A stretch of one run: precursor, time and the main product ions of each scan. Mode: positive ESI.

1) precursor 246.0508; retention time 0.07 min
61.040; 7%
84.960; 19%
98.987; 15%
101.986; 6%
102.970; 6%
116.997; 11%
132.969; 8%
135.007; 4%
144.992; 49%
163.003; 100%
177.967; 9%
181.013; 11%
186.019; 7%
205.025; 12%

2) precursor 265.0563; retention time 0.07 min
84.960; 14%
98.987; 5%
101.986; 9%
116.997; 9%
132.969; 9%
144.992; 46%
163.003; 100%
177.967; 26%
181.013; 13%
186.018; 4%
195.978; 5%
205.025; 22%
210.005; 9%
237.999; 4%

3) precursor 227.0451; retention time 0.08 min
84.960; 40%
90.977; 3%
98.987; 14%
101.986; 4%
102.970; 7%
111.091; 3%
113.964; 3%
116.997; 12%
135.007; 5%
144.992; 43%
163.003; 100%
167.129; 2%
181.013; 9%
186.018; 9%

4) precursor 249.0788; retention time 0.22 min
119.030; 6%
129.014; 14%
143.041; 4%
147.025; 100%
148.026; 15%
161.052; 32%
162.053; 5%
165.036; 21%
166.037; 3%
170.041; 9%
179.062; 14%
189.047; 90%
190.048; 17%
207.057; 7%

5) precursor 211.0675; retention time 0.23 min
101.019; 4%
119.030; 12%
129.014; 17%
130.015; 2%
137.041; 4%
147.025; 100%
148.026; 16%
165.036; 17%
166.036; 3%
170.041; 10%

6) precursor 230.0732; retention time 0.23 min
101.019; 3%
119.030; 10%
129.014; 19%
137.041; 3%
143.041; 5%
147.025; 100%
148.026; 16%
161.052; 29%
162.053; 5%
165.035; 16%
170.041; 8%
179.062; 10%
189.047; 44%
190.048; 8%

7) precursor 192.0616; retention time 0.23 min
82.014; 4%
86.993; 3%
100.024; 9%
105.003; 3%
110.009; 19%
111.009; 3%
118.035; 2%
128.019; 100%
129.020; 16%
146.030; 13%
147.031; 2%
151.035; 11%

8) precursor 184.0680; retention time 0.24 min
61.040; 62%
84.960; 10%
119.030; 24%
119.988; 7%
124.035; 7%
137.041; 12%
137.998; 5%
142.046; 100%
143.047; 21%
144.043; 21%
160.057; 42%
161.057; 8%
162.054; 10%
165.062; 7%

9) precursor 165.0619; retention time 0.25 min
61.040; 30%
83.022; 11%
100.024; 54%
102.022; 14%
118.035; 21%
119.030; 35%
123.027; 22%
123.040; 8%
125.029; 14%
134.034; 68%
137.041; 22%
142.046; 8%
147.025; 100%
148.026; 19%

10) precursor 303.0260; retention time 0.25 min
112.896; 11%
114.893; 7%
190.989; 9%
200.972; 7%
218.984; 64%
219.985; 20%
226.034; 9%
233.010; 45%
234.012; 14%
242.995; 15%
261.005; 100%
262.006; 35%
275.032; 5%
284.021; 10%

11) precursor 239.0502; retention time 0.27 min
114.066; 12%
126.102; 9%
136.996; 16%
143.041; 15%
155.007; 13%
161.052; 100%
162.053; 17%
179.018; 63%
179.062; 43%
180.019; 11%
180.099; 10%
197.029; 65%
198.029; 11%
220.045; 12%

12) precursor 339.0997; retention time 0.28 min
94.930; 9%
112.896; 16%
143.030; 15%
161.041; 45%
177.036; 9%
191.051; 7%
196.073; 8%
203.051; 100%
204.053; 20%
219.046; 8%
261.056; 45%
262.058; 10%
279.067; 38%
280.069; 9%

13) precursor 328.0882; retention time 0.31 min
61.040; 3%
118.086; 3%
169.986; 2%
184.012; 3%
208.024; 62%
209.025; 11%
226.034; 100%
227.018; 2%
227.036; 18%
240.049; 3%
249.050; 12%
250.052; 3%
268.056; 21%
269.057; 4%

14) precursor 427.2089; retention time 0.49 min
100.076; 10%
112.076; 5%
156.102; 11%
196.096; 7%
208.097; 22%
226.107; 10%
229.098; 3%
230.081; 5%
244.118; 100%
245.121; 15%
247.108; 5%
261.144; 4%
367.152; 6%

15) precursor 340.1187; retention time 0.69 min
109.065; 19%
120.081; 8%
126.022; 40%
132.066; 3%
137.060; 100%
138.063; 9%
163.076; 2%
208.083; 38%
262.074; 60%
263.078; 8%
279.132; 3%
280.085; 36%
280.114; 3%
281.088; 2%

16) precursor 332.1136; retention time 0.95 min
61.040; 9%
90.055; 10%
110.986; 6%
141.012; 12%
148.004; 100%
167.082; 12%
169.007; 29%
183.113; 8%
201.033; 25%
201.123; 14%
207.099; 7%
215.138; 10%
245.032; 9%
332.114; 37%

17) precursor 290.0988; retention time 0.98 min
61.040; 6%
122.027; 11%
127.039; 20%
148.004; 100%
151.076; 4%
155.118; 5%
164.037; 4%
166.085; 4%
183.113; 16%
184.097; 5%
184.115; 4%
228.123; 4%
272.093; 15%
290.103; 19%

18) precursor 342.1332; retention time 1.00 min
83.086; 9%
111.081; 4%
126.022; 40%
132.044; 18%
139.075; 17%
157.086; 4%
175.097; 4%
218.084; 12%
236.095; 4%
246.079; 53%
247.082; 9%
264.090; 100%
265.092; 14%
282.100; 33%

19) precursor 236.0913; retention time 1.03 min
61.040; 5%
95.085; 5%
99.081; 12%
105.033; 4%
108.048; 4%
128.107; 66%
130.050; 11%
131.053; 6%
192.105; 32%
194.079; 23%
195.063; 100%
196.066; 13%
219.105; 4%
236.089; 32%

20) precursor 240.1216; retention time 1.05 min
55.055; 6%
61.040; 15%
83.049; 4%
101.060; 15%
105.034; 69%
124.039; 15%
135.055; 84%
140.071; 45%
158.969; 11%
163.050; 10%
176.980; 10%
180.066; 21%
181.061; 100%
240.123; 88%

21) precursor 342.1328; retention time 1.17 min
99.886; 3%
120.081; 6%
126.022; 31%
139.075; 7%
218.085; 4%
224.163; 4%
244.017; 4%
246.079; 41%
264.090; 100%
265.094; 8%
281.112; 5%
282.100; 30%

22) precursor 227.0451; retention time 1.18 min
84.960; 39%
98.987; 16%
101.986; 10%
102.970; 7%
114.066; 4%
116.997; 12%
125.071; 7%
135.007; 7%
144.992; 42%
163.003; 100%
163.940; 3%
181.013; 11%
186.019; 20%
209.129; 12%

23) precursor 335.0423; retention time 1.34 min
61.040; 9%
105.033; 8%
121.072; 6%
156.101; 7%
182.975; 9%
208.005; 100%
209.009; 6%
225.032; 93%
226.016; 25%
233.000; 8%
249.032; 10%
250.027; 81%
251.010; 11%
294.015; 6%

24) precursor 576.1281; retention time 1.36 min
105.033; 10%
192.033; 38%
210.044; 92%
228.054; 11%
233.060; 8%
236.023; 78%
254.033; 96%
259.039; 10%
327.102; 34%
353.080; 9%
397.070; 100%
398.074; 18%
415.082; 36%
438.096; 13%

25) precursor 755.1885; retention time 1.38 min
192.033; 16%
210.044; 31%
228.054; 8%
236.023; 41%
254.033; 50%
255.036; 4%
259.039; 7%
327.101; 26%
353.081; 3%
397.071; 100%
398.076; 18%
415.081; 31%
416.079; 3%
438.098; 11%

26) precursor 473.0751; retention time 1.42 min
91.926; 6%
105.033; 5%
118.065; 43%
150.984; 6%
208.005; 46%
225.032; 23%
250.027; 21%
268.040; 9%
325.063; 100%
326.067; 20%
343.073; 26%
413.040; 9%

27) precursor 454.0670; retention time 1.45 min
105.034; 11%
118.065; 46%
119.068; 3%
208.006; 21%
226.016; 2%
268.042; 6%
325.063; 100%
326.066; 21%
327.041; 3%
343.073; 17%
344.079; 2%
413.042; 10%

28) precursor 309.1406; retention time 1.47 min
61.040; 17%
105.034; 46%
120.044; 22%
122.027; 45%
126.022; 8%
130.050; 11%
134.060; 8%
138.021; 8%
162.055; 74%
164.038; 68%
189.053; 8%
221.126; 24%
268.059; 8%
309.142; 100%

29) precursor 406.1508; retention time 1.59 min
61.040; 7%
75.970; 5%
77.944; 5%
95.859; 6%
120.044; 25%
134.899; 6%
148.004; 92%
183.063; 34%
184.774; 6%
235.274; 6%
246.077; 100%
282.084; 7%
394.160; 7%

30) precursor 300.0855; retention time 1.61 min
61.040; 12%
84.081; 8%
126.022; 21%
138.055; 9%
170.027; 12%
189.123; 6%
199.027; 22%
213.069; 9%
217.038; 100%
224.095; 20%
235.049; 47%
240.055; 12%
240.121; 5%
259.059; 44%

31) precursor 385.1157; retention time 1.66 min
61.040; 2%
85.029; 4%
122.027; 7%
134.060; 17%
135.081; 9%
144.044; 13%
162.055; 100%
163.058; 8%
164.038; 5%
280.051; 4%
298.062; 4%
325.084; 4%

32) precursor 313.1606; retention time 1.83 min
61.040; 4%
105.033; 3%
126.022; 9%
127.050; 3%
148.004; 23%
150.056; 2%
230.071; 5%
248.081; 5%
260.095; 12%
272.091; 3%
278.105; 13%
296.088; 3%
296.117; 5%
313.159; 100%

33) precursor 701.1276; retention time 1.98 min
162.091; 10%
226.053; 100%
227.056; 11%
244.063; 3%
351.068; 19%
352.071; 3%

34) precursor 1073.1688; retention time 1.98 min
91.928; 2%
226.053; 11%
227.055; 2%
351.069; 3%
373.050; 100%
374.054; 11%
414.075; 5%

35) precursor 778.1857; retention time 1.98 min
61.040; 6%
226.053; 100%
227.057; 10%
244.063; 2%
351.067; 76%
352.070; 15%
429.209; 2%

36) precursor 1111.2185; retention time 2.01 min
61.040; 9%
226.053; 100%
227.057; 9%
244.064; 4%
351.068; 88%
352.071; 10%

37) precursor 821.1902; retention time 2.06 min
61.040; 20%
61.982; 2%
162.091; 5%
226.053; 100%
227.055; 6%
244.062; 4%
279.055; 3%
351.067; 74%
351.110; 3%
352.070; 11%
509.591; 3%
521.368; 3%
756.745; 3%

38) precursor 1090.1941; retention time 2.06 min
145.884; 3%
173.828; 3%
226.053; 16%
330.096; 4%
351.069; 5%
373.006; 6%
373.049; 100%
374.051; 13%
894.278; 4%
1023.976; 4%

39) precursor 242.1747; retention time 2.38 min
61.040; 46%
116.975; 20%
121.101; 3%
128.070; 100%
129.074; 3%
132.969; 28%
150.980; 6%
155.986; 6%
160.964; 46%
161.133; 3%
173.996; 6%
178.975; 43%
201.991; 31%
242.175; 9%

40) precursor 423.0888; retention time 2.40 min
121.028; 4%
126.022; 10%
136.015; 3%
147.068; 5%
177.164; 3%
196.006; 7%
228.032; 21%
247.130; 3%
256.038; 10%
310.004; 21%
316.085; 7%
363.068; 100%
364.071; 19%

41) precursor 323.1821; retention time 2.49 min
61.040; 4%
63.034; 2%
81.070; 2%
96.987; 3%
98.054; 3%
107.085; 3%
115.901; 3%
126.022; 5%
130.050; 3%
133.101; 6%
161.167; 3%
282.112; 6%
323.181; 100%

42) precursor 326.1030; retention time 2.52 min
61.040; 5%
121.065; 13%
126.021; 3%
152.032; 4%
162.055; 4%
177.035; 2%
184.798; 3%
206.046; 4%
236.177; 3%
238.087; 5%
239.071; 3%
243.053; 3%
308.199; 4%
326.103; 100%

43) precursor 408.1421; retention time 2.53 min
75.017; 3%
109.922; 3%
126.022; 25%
133.923; 3%
149.097; 4%
193.159; 4%
203.143; 4%
221.154; 17%
233.115; 5%
265.154; 6%
320.090; 12%
346.169; 6%
359.321; 3%
408.143; 100%

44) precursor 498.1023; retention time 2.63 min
148.004; 3%
162.120; 3%
255.067; 3%
255.121; 4%
273.052; 3%
322.071; 100%
323.074; 16%
382.373; 4%
400.941; 3%
498.103; 14%

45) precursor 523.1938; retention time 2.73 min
91.929; 4%
131.099; 4%
163.039; 4%
184.990; 11%
242.047; 5%
256.063; 32%
284.095; 42%
285.098; 5%
302.105; 100%
303.107; 19%
393.389; 4%
492.402; 16%
493.405; 4%
521.187; 3%

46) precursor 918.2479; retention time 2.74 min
324.087; 100%
325.091; 11%
500.119; 45%
501.120; 9%

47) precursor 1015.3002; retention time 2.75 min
88.076; 3%
184.990; 6%
214.017; 4%
242.048; 6%
256.064; 29%
257.066; 3%
284.094; 35%
285.098; 4%
302.105; 100%
303.108; 10%

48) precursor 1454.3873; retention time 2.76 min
162.175; 3%
181.110; 3%
256.064; 4%
284.096; 10%
302.106; 26%
303.105; 4%
304.102; 3%
324.087; 100%
325.092; 6%
330.083; 6%
402.782; 3%
476.311; 3%
500.120; 63%
501.121; 5%

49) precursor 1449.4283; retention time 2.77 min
175.067; 3%
229.836; 3%
234.105; 3%
240.884; 3%
256.064; 20%
284.094; 47%
302.105; 100%
303.108; 14%
324.088; 6%
500.118; 5%
1107.661; 4%

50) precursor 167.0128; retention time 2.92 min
84.960; 9%
85.065; 7%
92.964; 4%
108.011; 9%
124.087; 70%
125.071; 9%
125.083; 4%
126.022; 100%
126.055; 5%
127.039; 17%

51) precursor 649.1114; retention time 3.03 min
125.097; 5%
173.995; 5%
277.169; 6%
311.079; 8%
333.062; 18%
336.050; 100%
337.054; 10%
337.162; 7%
339.178; 19%
344.267; 6%
455.186; 6%
614.513; 5%

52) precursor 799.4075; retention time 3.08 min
68.032; 2%
91.928; 2%
116.107; 2%
121.081; 2%
199.022; 5%
235.167; 100%
236.170; 12%
397.903; 2%
411.199; 53%
412.202; 11%
530.081; 2%

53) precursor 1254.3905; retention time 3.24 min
69.882; 4%
72.081; 5%
136.107; 4%
222.129; 5%
226.054; 33%
268.100; 26%
393.115; 100%
394.118; 7%
415.096; 8%
437.079; 17%
552.017; 5%
653.468; 5%
1184.083; 5%

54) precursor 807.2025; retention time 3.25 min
415.097; 100%
416.100; 20%
456.124; 12%

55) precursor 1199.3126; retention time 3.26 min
72.081; 4%
100.112; 3%
226.053; 11%
268.100; 9%
393.115; 19%
394.119; 6%
395.111; 6%
396.119; 3%
415.097; 100%
416.099; 14%
456.122; 12%
457.129; 2%

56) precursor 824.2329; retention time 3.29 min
268.100; 3%
415.097; 100%
416.099; 13%
456.124; 14%
467.083; 2%

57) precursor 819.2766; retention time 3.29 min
72.081; 9%
100.112; 5%
226.054; 32%
268.100; 31%
351.067; 3%
393.115; 100%
394.117; 20%

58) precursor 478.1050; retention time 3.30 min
61.040; 4%
268.100; 2%
437.078; 100%
438.079; 17%
478.107; 14%

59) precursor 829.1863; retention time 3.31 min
437.078; 100%
438.081; 17%
478.105; 13%

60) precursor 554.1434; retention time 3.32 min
334.998; 5%
431.060; 8%
449.072; 22%
450.076; 6%
467.083; 100%
468.087; 24%
472.088; 18%
473.094; 2%
485.095; 9%
490.098; 49%
491.103; 12%
513.114; 28%
514.118; 7%

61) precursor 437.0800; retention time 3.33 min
105.034; 52%
106.037; 8%
204.138; 24%
205.142; 6%
226.053; 2%
228.049; 2%
268.100; 97%
269.103; 39%
270.096; 100%
271.099; 18%
395.113; 15%
396.116; 6%

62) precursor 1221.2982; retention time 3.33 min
63.928; 3%
72.081; 3%
100.112; 4%
226.053; 12%
268.100; 10%
393.116; 31%
394.116; 3%
415.095; 19%
416.100; 4%
435.503; 3%
437.079; 100%
438.081; 14%
478.103; 17%
1105.714; 3%

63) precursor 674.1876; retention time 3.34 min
68.050; 3%
82.065; 10%
96.081; 5%
97.089; 16%
139.039; 8%
149.035; 12%
168.995; 5%
184.990; 30%
240.033; 31%
241.035; 2%
282.079; 100%
283.083; 14%

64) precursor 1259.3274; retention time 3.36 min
73.082; 6%
94.008; 5%
226.055; 7%
268.101; 7%
393.115; 30%
415.097; 100%
416.098; 11%
437.080; 26%
456.131; 6%
591.002; 7%
708.047; 6%
772.345; 7%
1249.147; 7%

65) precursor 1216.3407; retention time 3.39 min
72.081; 4%
100.112; 3%
105.034; 4%
226.054; 15%
268.101; 20%
393.114; 33%
394.118; 7%
395.115; 4%
415.097; 100%
416.099; 13%
441.141; 2%
456.124; 11%
467.079; 3%
577.563; 2%

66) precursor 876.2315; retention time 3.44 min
185.859; 3%
226.054; 3%
395.221; 3%
414.087; 3%
415.097; 100%
416.101; 12%
449.316; 2%
456.121; 12%
484.124; 43%
485.125; 12%
525.151; 10%
551.815; 3%
640.375; 3%
666.244; 3%

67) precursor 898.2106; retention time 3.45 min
86.000; 3%
86.997; 3%
202.122; 4%
268.100; 21%
273.003; 5%
275.281; 4%
304.993; 5%
355.131; 6%
435.063; 6%
437.079; 100%
438.080; 12%
478.106; 7%

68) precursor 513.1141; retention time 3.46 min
53.979; 6%
60.909; 6%
61.040; 100%
91.931; 7%
121.072; 6%
149.127; 7%
224.283; 8%
226.054; 17%
268.099; 13%
393.114; 33%
413.081; 14%
429.913; 8%
480.767; 8%
504.020; 9%

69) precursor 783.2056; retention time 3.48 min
103.018; 2%
121.028; 2%
136.016; 6%
147.068; 7%
224.017; 3%
224.038; 55%
225.041; 7%
226.053; 2%
228.033; 17%
256.039; 4%
310.004; 9%
391.099; 100%
392.103; 23%
393.096; 2%

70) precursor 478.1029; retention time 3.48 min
72.081; 8%
85.029; 4%
105.033; 9%
106.032; 4%
204.139; 9%
226.053; 10%
268.100; 100%
286.111; 3%
355.133; 33%
436.066; 4%
437.079; 53%
438.081; 14%
462.144; 13%
478.105; 7%

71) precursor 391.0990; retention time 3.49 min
103.018; 12%
121.028; 10%
133.065; 100%
134.068; 9%
136.016; 12%
147.068; 10%
149.023; 10%
202.123; 37%
224.038; 79%
225.042; 11%
228.032; 20%
256.038; 15%
310.004; 8%
391.099; 55%

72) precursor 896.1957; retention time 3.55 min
89.035; 3%
91.927; 3%
97.016; 3%
273.004; 26%
304.992; 35%
334.805; 3%
435.062; 100%
436.066; 16%
476.087; 6%
520.249; 5%
771.141; 4%

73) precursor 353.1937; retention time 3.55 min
61.040; 25%
80.954; 6%
178.814; 5%
184.210; 5%
220.976; 7%
255.224; 6%
268.098; 10%
309.360; 6%
353.194; 100%

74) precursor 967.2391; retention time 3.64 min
104.992; 9%
118.972; 39%
157.975; 8%
178.992; 13%
221.003; 16%
330.075; 100%
331.076; 14%
371.102; 11%
474.667; 8%
506.106; 42%
611.761; 8%
617.844; 9%
877.724; 8%
933.288; 9%

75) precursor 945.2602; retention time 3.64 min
70.903; 3%
103.128; 2%
104.901; 3%
114.888; 3%
199.021; 18%
308.061; 3%
308.092; 98%
309.095; 16%
349.120; 29%
484.124; 100%
485.128; 17%
525.154; 7%
706.554; 4%

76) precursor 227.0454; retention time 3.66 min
84.960; 49%
98.987; 20%
101.986; 8%
102.970; 7%
116.997; 14%
125.986; 13%
135.007; 12%
144.992; 54%
163.003; 90%
181.013; 7%
181.951; 8%
186.019; 100%
186.956; 12%
227.046; 9%

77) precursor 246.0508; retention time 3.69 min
83.060; 9%
84.960; 32%
98.987; 16%
116.997; 9%
124.087; 43%
144.992; 61%
163.003; 98%
177.967; 22%
181.013; 9%
186.018; 100%
203.991; 5%
204.030; 8%
205.024; 18%
218.994; 10%

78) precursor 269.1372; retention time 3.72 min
69.070; 4%
71.086; 5%
83.060; 4%
90.977; 4%
144.992; 4%
149.096; 15%
152.071; 4%
163.002; 7%
186.018; 6%
209.117; 100%
210.121; 19%
228.233; 26%
250.144; 39%
251.128; 16%

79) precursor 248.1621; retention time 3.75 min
61.040; 75%
83.060; 13%
84.960; 75%
124.087; 100%
125.986; 41%
143.997; 31%
163.002; 10%
167.013; 53%
175.052; 27%
177.967; 36%
198.067; 10%
208.074; 10%
218.994; 9%
248.162; 30%

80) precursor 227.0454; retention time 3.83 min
84.960; 49%
98.987; 16%
102.970; 7%
116.997; 11%
125.986; 16%
140.013; 8%
144.992; 45%
163.003; 83%
163.940; 6%
181.013; 7%
186.019; 100%
186.957; 10%
204.029; 8%
227.046; 9%

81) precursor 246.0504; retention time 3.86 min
84.960; 23%
98.987; 10%
101.986; 7%
124.087; 21%
125.986; 7%
144.992; 50%
163.003; 83%
177.967; 14%
181.013; 8%
186.019; 100%
204.029; 7%
205.024; 16%
218.994; 7%
227.046; 10%

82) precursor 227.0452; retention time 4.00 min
84.960; 45%
98.987; 23%
101.986; 6%
116.997; 12%
125.986; 13%
135.008; 8%
140.013; 9%
144.992; 49%
163.003; 78%
181.013; 8%
186.019; 100%
186.956; 6%
204.030; 7%
227.046; 8%

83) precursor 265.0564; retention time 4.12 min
61.040; 22%
83.060; 23%
84.960; 13%
144.992; 52%
163.003; 73%
177.967; 47%
186.018; 100%
191.994; 11%
194.994; 23%
205.024; 29%
210.005; 42%
218.994; 27%
219.990; 7%
237.999; 8%

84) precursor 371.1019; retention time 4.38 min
61.040; 32%
73.050; 8%
79.087; 6%
91.928; 9%
108.035; 6%
250.008; 8%
321.670; 6%
330.074; 100%
331.078; 13%
371.101; 11%

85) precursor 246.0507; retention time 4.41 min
84.960; 22%
98.987; 13%
101.986; 7%
116.997; 7%
124.087; 26%
144.992; 51%
163.003; 67%
177.967; 8%
180.976; 7%
186.019; 100%
203.992; 9%
204.028; 8%
205.024; 16%
227.045; 7%

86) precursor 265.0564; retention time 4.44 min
61.040; 12%
83.061; 30%
84.960; 12%
144.992; 60%
148.988; 11%
163.003; 55%
177.967; 42%
186.018; 100%
191.994; 11%
194.993; 10%
200.982; 6%
205.025; 35%
210.004; 39%
218.993; 33%

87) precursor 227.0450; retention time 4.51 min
84.960; 39%
98.987; 14%
116.997; 12%
117.980; 6%
125.986; 12%
135.008; 6%
140.013; 7%
140.995; 7%
144.992; 41%
163.003; 62%
184.986; 10%
186.018; 100%
186.981; 9%
227.046; 10%

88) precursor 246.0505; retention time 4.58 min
84.960; 25%
98.986; 10%
116.997; 7%
124.087; 31%
125.986; 9%
136.986; 7%
140.013; 6%
144.992; 47%
163.003; 59%
186.019; 100%
203.991; 15%
205.024; 12%
205.987; 9%
227.045; 12%

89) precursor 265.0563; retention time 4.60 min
61.040; 10%
83.060; 16%
84.960; 12%
144.992; 63%
163.003; 76%
177.967; 32%
186.018; 100%
191.995; 10%
194.993; 12%
195.977; 9%
200.983; 10%
205.024; 33%
210.005; 38%
218.994; 11%

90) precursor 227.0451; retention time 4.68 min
84.960; 36%
98.987; 12%
117.980; 9%
125.986; 14%
139.988; 8%
140.013; 8%
140.996; 12%
144.992; 34%
161.970; 11%
163.003; 51%
184.985; 17%
186.019; 100%
186.981; 14%
227.046; 10%

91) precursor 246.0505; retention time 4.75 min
84.960; 21%
98.987; 10%
124.087; 43%
125.986; 10%
136.985; 15%
144.992; 39%
160.001; 16%
163.003; 53%
180.975; 16%
186.019; 100%
203.991; 34%
205.023; 13%
205.987; 19%
227.045; 11%

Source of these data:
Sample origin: Rattus norvegicus
Acquired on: Q Exactive
Preparation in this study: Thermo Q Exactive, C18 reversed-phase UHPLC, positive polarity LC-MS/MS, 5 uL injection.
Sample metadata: material: urine; method: C18 RP-UHPLC, Q Exactive, positive mode
Keywords: Urine, Plasma, metabolomics
Repository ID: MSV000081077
